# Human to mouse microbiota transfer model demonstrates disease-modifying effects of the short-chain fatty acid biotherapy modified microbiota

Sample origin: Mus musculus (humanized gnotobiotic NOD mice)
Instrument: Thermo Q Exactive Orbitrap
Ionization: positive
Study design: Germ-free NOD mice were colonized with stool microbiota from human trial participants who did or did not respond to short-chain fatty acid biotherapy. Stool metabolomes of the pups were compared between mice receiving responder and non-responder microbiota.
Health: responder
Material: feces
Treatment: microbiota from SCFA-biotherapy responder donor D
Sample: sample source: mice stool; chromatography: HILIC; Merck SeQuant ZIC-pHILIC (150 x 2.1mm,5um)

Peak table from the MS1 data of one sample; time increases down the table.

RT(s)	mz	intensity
460	300.1581	1.5e6
460	302.1040	1.5e6
460	411.2956	1.4e6
460	330.2035	1.4e6
460	361.1760	1.4e6
460	217.1553	1.4e6
460	247.1084	1.3e6
460	234.1129	1.2e6
460	288.1931	1.2e6
460	345.1452	1.2e6
461	541.2678	5.1e6
461	224.1287	4.9e6
461	252.1236	4.8e6
461	325.1756	4.3e6
461	218.1392	4.2e6
461	243.0981	4.1e6
461	262.1075	3.8e6
461	323.1597	3.8e6
461	310.0915	3.6e6
461	188.1288	3.6e6
461	220.0980	3.6e6
461	313.1175	3.5e6
461	334.2381	3.5e6
461	306.1484	3.5e6
461	208.0975	3.3e6
461	153.0662	3.3e6
461	264.1231	3.2e6
461	329.1140	3.0e6
461	425.1935	2.9e6
461	479.2150	2.7e6
461	335.1603	2.7e6
461	307.1658	2.7e6
461	354.1542	2.7e6
461	317.1138	2.6e6
461	250.1440	2.6e6
461	347.1603	2.5e6
461	321.1570	2.5e6
461	400.2705	2.5e6
461	468.3075	2.5e6
461	321.2176	2.4e6
461	334.1292	2.4e6
461	550.2931	2.4e6
461	238.0717	2.3e6
461	316.2854	2.2e6
461	337.1400	2.2e6
461	283.1655	2.2e6
461	198.1132	2.2e6
461	312.1930	2.1e6
461	309.1802	2.1e6
461	309.2065	2.1e6
461	452.3131	2.0e6
461	389.1712	1.9e6
461	300.1929	1.9e6
461	379.1511	1.9e6
461	395.1818	1.8e6
461	320.1626	1.8e6
461	314.1595	1.8e6
461	364.1874	1.8e6
461	305.1501	1.7e6
461	258.0798	1.7e6
461	336.1929	1.7e6
461	256.1537	1.6e6
461	389.2044	1.6e6
461	201.1242	1.5e6
461	270.1463	1.5e6
461	245.1501	1.5e6
461	241.1554	1.4e6
461	393.1671	1.4e6
461	431.2150	1.4e6
461	296.1630	1.4e6
461	192.1025	1.4e6
461	444.2121	1.3e6
461	421.1634	1.3e6
461	218.0825	1.1e6
461	174.1130	4.2e6
461	327.1538	4.0e6
461	292.1178	3.8e6
461	429.1455	3.8e6
461	308.1127	3.3e6
461	549.2929	3.2e6
461	257.1501	2.6e6
461	261.1246	2.6e6
461	258.1458	2.4e6
461	452.2424	2.3e6
461	216.1025	2.2e6
461	372.1657	1.9e6
461	228.1599	1.8e6
461	321.1812	1.7e6
461	350.1731	1.6e6
461	275.1392	1.2e6
461	117.0549	1.1e6
461	228.1344	1.1e6
462	296.1126	4.8e6
462	226.1192	4.4e6
462	341.1702	4.1e6
462	263.1034	3.7e6
462	269.1747	3.3e6
462	377.1921	2.6e6
462	105.0549	2.6e6
462	297.1583	2.2e6
